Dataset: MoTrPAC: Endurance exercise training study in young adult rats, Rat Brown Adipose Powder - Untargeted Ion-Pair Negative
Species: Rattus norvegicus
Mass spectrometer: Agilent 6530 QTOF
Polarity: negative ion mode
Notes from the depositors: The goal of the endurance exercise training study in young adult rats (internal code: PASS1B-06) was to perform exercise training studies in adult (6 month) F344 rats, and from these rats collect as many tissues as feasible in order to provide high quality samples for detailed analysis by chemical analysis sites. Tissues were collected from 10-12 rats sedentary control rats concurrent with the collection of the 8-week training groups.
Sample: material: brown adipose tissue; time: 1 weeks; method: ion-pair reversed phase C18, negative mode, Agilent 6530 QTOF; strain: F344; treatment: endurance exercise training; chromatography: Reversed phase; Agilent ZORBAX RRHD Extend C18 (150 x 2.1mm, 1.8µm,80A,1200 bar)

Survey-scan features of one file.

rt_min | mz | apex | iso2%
10.57 | 798.236 | 5.2e3 | -
10.57 | 600.067 | 4.5e3 | -
10.57 | 874.112 | 4.3e3 | 24
10.57 | 512.115 | 3.4e3 | -
10.57 | 795.261 | 3.3e3 | -
10.57 | 896.093 | 3.0e3 | -
10.57 | 628.939 | 2.9e3 | -
10.57 | 401.898 | 2.8e3 | -
10.57 | 883.212 | 2.7e3 | -
10.57 | 594.051 | 2.1e3 | -
10.58 | 634.929 | 5.0e3 | -
10.58 | 719.906 | 4.8e3 | -
10.58 | 804.885 | 3.6e3 | -
10.58 | 509.139 | 3.3e3 | -
10.58 | 486.876 | 3.2e3 | -
10.58 | 589.922 | 3.0e3 | -
10.58 | 316.921 | 3.0e3 | -
10.58 | 543.965 | 2.7e3 | -
10.58 | 395.881 | 2.5e3 | -
10.58 | 889.862 | 2.5e3 | -
10.60 | 504.944 | 5.3e3 | -
10.60 | 465.107 | 3.4e3 | -
10.60 | 697.925 | 2.8e3 | -
10.60 | 1056.949 | 2.5e3 | -
10.60 | 1078.930 | 2.5e3 | -
10.60 | 850.107 | 2.4e3 | -
10.63 | 410.144 | 7.9e3 | -
10.63 | 347.148 | 5.8e3 | -
10.63 | 1173.950 | 4.1e3 | -
10.65 | 1129.985 | 1.1e4 | 13
10.65 | 1151.968 | 6.5e3 | -
10.65 | 782.134 | 6.5e3 | -
10.65 | 792.946 | 5.6e3 | -
10.65 | 1183.048 | 4.6e3 | -
10.65 | 701.951 | 3.8e3 | -
10.65 | 679.968 | 3.7e3 | -
10.65 | 877.926 | 3.6e3 | -
10.65 | 1084.979 | 3.2e3 | -
10.65 | 678.953 | 3.2e3 | -
10.65 | 1106.963 | 2.6e3 | -
10.65 | 698.983 | 2.2e3 | -
10.67 | 793.101 | 7.7e3 | -
10.67 | 1062.996 | 3.1e3 | -
10.68 | 771.119 | 1.0e4 | 16
10.68 | 878.077 | 2.8e3 | -
10.68 | 1193.137 | 2.5e3 | -
10.70 | 832.100 | 5.9e3 | 18
10.73 | 882.118 | 2.4e3 | -
10.75 | 1035.173 | 5.6e3 | 28
10.75 | 885.091 | 3.4e3 | -
10.75 | 828.112 | 3.3e3 | -
10.75 | 904.104 | 2.0e3 | -
10.77 | 976.087 | 6.0e3 | -
10.78 | 621.038 | 7.9e3 | -
10.78 | 1061.063 | 2.2e3 | -
10.78 | 313.000 | 2.1e3 | -
10.80 | 418.110 | 8.2e3 | -
10.80 | 638.031 | 5.0e3 | -
10.80 | 1038.216 | 2.1e3 | -
10.82 | 146.966 | 6.1e3 | -
10.82 | 782.134 | 4.1e3 | -
10.82 | 432.126 | 4.1e3 | -
10.82 | 320.063 | 2.5e3 | -
10.82 | 1020.208 | 2.0e3 | -
10.87 | 417.119 | 5.3e3 | -
10.87 | 719.907 | 3.2e3 | -
10.87 | 1011.940 | 2.6e3 | -
10.88 | 766.066 | 7.3e3 | 8
10.88 | 634.930 | 4.2e3 | -
10.88 | 1100.912 | 3.1e3 | -
10.88 | 776.110 | 3.0e3 | -
10.88 | 480.114 | 2.7e3 | -
10.88 | 755.076 | 2.4e3 | -
10.90 | 1078.930 | 5.3e3 | -
10.90 | 628.914 | 3.8e3 | -
10.90 | 624.906 | 3.6e3 | -
10.90 | 1090.887 | 2.1e3 | -
10.92 | 625.939 | 2.4e3 | -
10.92 | 1094.896 | 2.2e3 | -
10.92 | 713.171 | 2.2e3 | -
10.93 | 606.931 | 1.0e4 | -
10.93 | 1072.913 | 7.3e3 | 15
10.95 | 1042.949 | 4.8e3 | -
10.95 | 989.958 | 3.8e3 | -
10.95 | 1043.452 | 2.7e3 | -
10.95 | 789.451 | 2.6e3 | -
10.95 | 605.916 | 2.1e3 | -
10.95 | 1028.984 | 2.1e3 | -
10.97 | 885.112 | 1.1e4 | 21
10.97 | 1068.903 | 9.4e3 | 50
10.97 | 771.948 | 5.4e3 | -
10.97 | 561.908 | 5.3e3 | 48
10.97 | 521.008 | 4.6e3 | -
10.97 | 1031.959 | 3.2e3 | -
10.97 | 1035.470 | 2.7e3 | -
10.97 | 778.460 | 2.5e3 | -
10.97 | 524.963 | 2.2e3 | -
10.98 | 652.046 | 1.1e4 | 8
10.98 | 1159.041 | 4.2e3 | -
10.98 | 1023.977 | 3.0e3 | -
10.98 | 1028.002 | 2.9e3 | -
11.03 | 697.157 | 2.5e3 | -
11.05 | 835.041 | 8.6e3 | 10
11.05 | 532.445 | 5.3e3 | -
11.05 | 748.115 | 4.6e3 | -
11.05 | 739.203 | 4.5e3 | -
11.06 | 1063.901 | 6.1e3 | -
11.08 | 618.922 | 5.1e3 | -
11.08 | 576.911 | 4.1e3 | -
11.08 | 640.903 | 2.8e3 | -
11.08 | 1061.422 | 2.5e3 | -
11.08 | 628.912 | 2.3e3 | -
11.10 | 549.952 | 4.3e3 | -
11.10 | 556.905 | 2.3e3 | -
11.10 | 1045.957 | 2.1e3 | -
11.11 | 1078.930 | 7.5e3 | 20
11.11 | 1109.860 | 3.6e3 | -
11.13 | 1100.912 | 4.4e3 | 13
11.13 | 824.180 | 2.5e3 | -
11.15 | 643.879 | 5.1e3 | -
11.15 | 1122.894 | 2.6e3 | -
11.15 | 772.180 | 2.5e3 | -
11.16 | 749.925 | 8.5e3 | 17
11.16 | 719.908 | 5.3e3 | -
11.16 | 462.191 | 4.7e3 | -
11.18 | 187.007 | 5.9e3 | -
11.18 | 804.885 | 3.6e3 | -
11.18 | 749.248 | 2.8e3 | -
11.18 | 697.926 | 2.4e3 | -
11.18 | 889.864 | 2.4e3 | -
11.20 | 132.924 | 1.1e4 | -
11.20 | 194.989 | 8.1e3 | -
11.20 | 634.930 | 6.6e3 | -
11.20 | 100.934 | 6.0e3 | -
11.20 | 459.194 | 3.9e3 | 29
11.20 | 178.977 | 2.3e3 | -
11.20 | 908.084 | 2.1e3 | -
11.21 | 115.921 | 6.1e3 | -
11.21 | 395.149 | 6.1e3 | -
11.21 | 590.962 | 5.4e3 | -
11.21 | 792.174 | 5.0e3 | -
11.21 | 130.992 | 2.9e3 | -
11.21 | 379.296 | 2.5e3 | -
11.21 | 99.926 | 2.3e3 | -
11.21 | 133.924 | 2.1e3 | -
11.23 | 146.966 | 5.7e3 | -
11.23 | 63.993 | 5.5e3 | -
11.23 | 823.112 | 4.8e3 | -
11.23 | 241.011 | 3.4e3 | -
11.23 | 974.840 | 2.5e3 | -
11.23 | 401.900 | 2.1e3 | -
11.25 | 951.136 | 1.0e4 | 29
11.25 | 800.145 | 8.9e3 | 10
11.25 | 116.928 | 3.5e3 | -
11.25 | 161.913 | 3.3e3 | -
11.25 | 945.132 | 2.7e3 | -
11.25 | 571.853 | 2.3e3 | -
11.26 | 1146.068 | 7.2e3 | 23
11.26 | 1042.221 | 4.4e3 | 31
11.26 | 62.988 | 3.7e3 | -
11.28 | 226.995 | 3.9e3 | -
11.30 | 1097.631 | 9.2e3 | -
11.30 | 1159.101 | 4.9e3 | 26
11.30 | 561.540 | 4.7e3 | -
11.30 | 815.038 | 2.3e3 | -
11.30 | 1122.098 | 2.1e3 | -
11.31 | 1137.120 | 1.1e4 | 23
11.31 | 546.075 | 8.1e3 | -
11.31 | 1108.624 | 3.4e3 | -
11.31 | 1121.150 | 2.2e3 | -
11.31 | 1131.103 | 2.1e3 | -
11.33 | 1104.148 | 6.0e3 | -
11.33 | 1115.640 | 2.6e3 | -
11.33 | 838.128 | 2.3e3 | -
11.33 | 207.011 | 2.2e3 | -
11.35 | 59.014 | 1.0e4 | -
11.35 | 1014.152 | 8.1e3 | -
11.38 | 940.622 | 7.3e3 | -
11.38 | 951.613 | 3.3e3 | -
11.38 | 945.096 | 2.8e3 | -
11.40 | 852.140 | 7.7e3 | 15
11.40 | 1171.642 | 6.6e3 | -
11.40 | 1182.634 | 5.7e3 | -
11.40 | 382.549 | 4.8e3 | -
11.40 | 999.317 | 4.4e3 | 28
11.40 | 867.044 | 2.3e3 | -
11.40 | 799.081 | 2.2e3 | -
11.41 | 399.321 | 8.3e3 | -
11.41 | 1193.625 | 3.3e3 | -
11.41 | 798.093 | 2.7e3 | -
11.43 | 402.296 | 4.9e3 | -
11.43 | 339.300 | 3.8e3 | -
11.45 | 1065.000 | 5.8e3 | -
11.45 | 1149.976 | 3.3e3 | 14
11.46 | 415.211 | 2.1e3 | -
11.48 | 866.120 | 2.7e3 | -
11.48 | 549.169 | 2.4e3 | -
11.48 | 685.132 | 2.4e3 | -
11.50 | 937.058 | 7.7e3 | 14
11.50 | 1107.011 | 3.8e3 | 15
11.51 | 852.096 | 9.2e3 | 12
11.51 | 915.076 | 6.5e3 | 16
11.51 | 1022.035 | 5.5e3 | 15
11.51 | 432.181 | 3.7e3 | -
11.51 | 1191.991 | 2.5e3 | -
11.51 | 780.122 | 2.3e3 | -
11.51 | 874.085 | 2.3e3 | -
11.53 | 404.149 | 2.1e3 | -
11.55 | 366.265 | 1.0e4 | -
11.55 | 1055.346 | 3.0e3 | -
11.56 | 369.239 | 3.0e3 | -
11.56 | 836.149 | 2.1e3 | -
11.58 | 634.928 | 2.5e3 | -
11.60 | 866.157 | 5.6e3 | 17
11.60 | 818.012 | 5.2e3 | -
11.60 | 719.907 | 2.6e3 | -
11.60 | 804.885 | 2.3e3 | -
11.61 | 852.140 | 2.2e3 | -
11.63 | 784.146 | 4.6e3 | -
11.65 | 560.591 | 2.8e3 | -
11.66 | 1144.171 | 5.3e3 | 16
11.66 | 357.312 | 2.9e3 | -
11.66 | 1166.152 | 2.6e3 | 27
11.66 | 343.259 | 2.2e3 | -
11.70 | 477.184 | 7.2e3 | -
11.70 | 168.989 | 6.3e3 | -
11.75 | 784.149 | 6.2e3 | -
11.76 | 485.334 | 2.8e3 | -
11.78 | 339.301 | 8.9e3 | -
11.78 | 756.182 | 5.4e3 | -
11.80 | 201.022 | 1.1e4 | -
11.81 | 725.117 | 7.7e3 | -
11.83 | 259.002 | 3.0e3 | -
11.85 | 822.133 | 5.7e3 | -
11.86 | 486.876 | 6.8e3 | -
11.91 | 911.765 | 3.7e3 | -
11.91 | 180.990 | 2.5e3 | -
11.93 | 656.831 | 4.9e3 | -
11.93 | 826.787 | 3.8e3 | -
11.93 | 357.312 | 3.3e3 | -
11.95 | 996.742 | 3.0e3 | -
11.95 | 1081.720 | 2.7e3 | -
11.96 | 571.854 | 6.3e3 | -
11.96 | 741.809 | 5.5e3 | -
11.98 | 343.261 | 3.9e3 | -
11.98 | 141.017 | 3.2e3 | -
11.98 | 143.991 | 2.4e3 | -
11.98 | 276.993 | 2.4e3 | -
12.00 | 244.986 | 4.8e3 | -
12.00 | 509.191 | 2.1e3 | -
12.03 | 299.007 | 6.6e3 | -
12.03 | 381.011 | 5.4e3 | -
12.03 | 480.860 | 3.5e3 | -
12.03 | 465.988 | 2.8e3 | -
12.05 | 219.978 | 7.9e3 | -
12.06 | 222.952 | 4.8e3 | -
12.06 | 463.019 | 3.2e3 | -
12.06 | 383.985 | 3.2e3 | -
12.06 | 814.753 | 3.1e3 | -
12.06 | 374.994 | 2.6e3 | -
12.06 | 644.797 | 2.5e3 | -
12.06 | 474.842 | 2.5e3 | -
12.06 | 729.776 | 2.5e3 | -
12.06 | 377.968 | 2.5e3 | -
12.06 | 457.000 | 2.2e3 | -
12.06 | 984.707 | 2.1e3 | -
12.06 | 380.940 | 2.1e3 | -
12.08 | 310.904 | 5.3e3 | -
12.08 | 565.838 | 5.0e3 | -
12.08 | 301.981 | 3.8e3 | -
12.08 | 559.820 | 3.2e3 | -
12.10 | 395.882 | 7.2e3 | -
12.11 | 432.271 | 6.5e3 | -
12.11 | 650.815 | 4.4e3 | -
12.13 | 735.792 | 4.2e3 | -
12.15 | 770.199 | 3.0e3 | -
12.16 | 858.132 | 8.2e3 | 16
12.16 | 889.061 | 3.0e3 | -
12.16 | 965.090 | 2.1e3 | -
12.18 | 943.110 | 2.3e3 | -
12.18 | 880.115 | 2.0e3 | -
12.28 | 389.241 | 3.7e3 | -
12.28 | 427.355 | 2.5e3 | -
12.30 | 848.150 | 5.3e3 | -
12.30 | 430.330 | 3.9e3 | -
12.31 | 386.230 | 2.0e3 | -
12.33 | 905.747 | 2.9e3 | -
12.33 | 242.177 | 2.6e3 | -
12.35 | 463.024 | 2.3e3 | -
12.36 | 210.150 | 5.1e3 | -
12.36 | 820.769 | 3.3e3 | -
12.38 | 408.055 | 2.3e3 | -
12.40 | 990.725 | 2.3e3 | -
12.41 | 249.032 | 2.2e3 | -
12.41 | 1075.703 | 2.1e3 | -
12.46 | 414.261 | 1.1e4 | -
12.46 | 872.148 | 6.0e3 | 15
12.48 | 924.127 | 3.6e3 | -
12.48 | 1009.103 | 3.0e3 | -
12.48 | 1094.083 | 2.3e3 | -
12.48 | 1179.057 | 2.2e3 | -
12.50 | 405.229 | 2.5e3 | -
12.50 | 308.999 | 2.0e3 | -
12.51 | 527.027 | 2.1e3 | -
12.53 | 455.020 | 2.4e3 | -
12.58 | 514.284 | 7.2e3 | -
12.58 | 431.027 | 2.1e3 | -
12.61 | 591.044 | 2.1e3 | -
12.61 | 529.035 | 2.1e3 | -
12.61 | 491.027 | 2.0e3 | -
12.63 | 607.029 | 2.0e3 | -
12.64 | 767.201 | 2.6e3 | -
12.64 | 549.020 | 2.1e3 | -
12.66 | 597.247 | 7.3e3 | -
12.66 | 760.479 | 6.1e3 | -
12.66 | 682.223 | 3.6e3 | -
12.66 | 481.019 | 2.9e3 | -
12.66 | 475.026 | 2.3e3 | -
12.66 | 431.020 | 2.2e3 | -
12.66 | 852.177 | 2.2e3 | -
12.66 | 510.253 | 2.1e3 | -
12.68 | 454.050 | 3.4e3 | -
12.68 | 484.376 | 2.3e3 | -
12.68 | 555.039 | 2.0e3 | -
12.69 | 445.017 | 2.6e3 | -
12.71 | 525.281 | 4.9e3 | -
12.71 | 467.014 | 2.7e3 | -
12.71 | 387.023 | 2.4e3 | -
12.71 | 581.029 | 2.2e3 | -
12.73 | 462.285 | 2.7e3 | -
12.73 | 525.034 | 2.3e3 | -
12.73 | 533.024 | 2.2e3 | -
12.74 | 343.260 | 2.1e3 | -
12.76 | 391.005 | 2.5e3 | -
12.78 | 329.191 | 6.8e3 | -
12.78 | 392.186 | 5.0e3 | -
12.78 | 495.026 | 3.1e3 | -
12.78 | 451.028 | 3.0e3 | -
12.78 | 330.193 | 2.8e3 | -
12.78 | 393.189 | 2.4e3 | -
12.78 | 523.034 | 2.3e3 | -
12.78 | 431.027 | 2.3e3 | -
12.78 | 509.034 | 2.2e3 | -
12.79 | 491.023 | 3.2e3 | -
12.79 | 465.026 | 2.8e3 | -
12.79 | 405.018 | 2.4e3 | -
12.79 | 451.021 | 2.3e3 | -
12.79 | 639.032 | 2.2e3 | -
12.81 | 465.019 | 2.9e3 | -
12.81 | 539.027 | 2.6e3 | -
12.81 | 461.018 | 2.4e3 | -
12.81 | 419.021 | 2.1e3 | -
12.83 | 607.040 | 2.4e3 | -
12.83 | 489.024 | 2.2e3 | -
12.84 | 886.163 | 4.0e3 | -
12.84 | 441.009 | 2.7e3 | -
12.84 | 571.031 | 2.6e3 | -
12.84 | 373.012 | 2.4e3 | -
12.84 | 663.028 | 2.1e3 | -
12.86 | 483.022 | 3.1e3 | 101
12.86 | 449.019 | 3.0e3 | -
12.86 | 591.035 | 2.7e3 | -
12.86 | 539.035 | 2.7e3 | -
12.86 | 553.026 | 2.5e3 | -
12.86 | 601.029 | 2.4e3 | -
12.86 | 621.042 | 2.1e3 | -
12.88 | 493.023 | 3.4e3 | -
12.88 | 431.287 | 2.9e3 | -
12.88 | 507.028 | 2.8e3 | -
12.88 | 433.017 | 2.7e3 | -
12.88 | 585.034 | 2.4e3 | -
12.88 | 425.339 | 2.4e3 | -
12.88 | 571.043 | 2.4e3 | -
12.88 | 459.018 | 2.2e3 | -
12.88 | 603.037 | 2.2e3 | -
12.88 | 675.029 | 2.1e3 | -
12.89 | 535.028 | 2.8e3 | -
12.89 | 563.028 | 2.7e3 | -
12.89 | 477.028 | 2.4e3 | -
12.89 | 687.041 | 2.1e3 | -
12.91 | 401.338 | 3.1e3 | -
12.91 | 589.039 | 2.8e3 | -
12.91 | 401.011 | 2.6e3 | -
12.91 | 435.013 | 2.6e3 | -
12.91 | 417.014 | 2.5e3 | -
12.91 | 521.028 | 2.4e3 | -
12.91 | 483.028 | 2.4e3 | -
12.91 | 400.245 | 2.4e3 | -
12.91 | 383.014 | 2.3e3 | -
12.91 | 587.041 | 2.2e3 | -
12.93 | 467.018 | 3.2e3 | -
12.93 | 561.027 | 3.2e3 | -
12.93 | 559.036 | 2.9e3 | -
12.93 | 625.038 | 2.7e3 | -
12.94 | 515.031 | 3.3e3 | -
12.94 | 545.030 | 3.2e3 | -
12.94 | 481.025 | 3.0e3 | -
12.94 | 479.017 | 2.5e3 | -
12.96 | 405.012 | 2.7e3 | -
12.96 | 723.043 | 2.3e3 | -
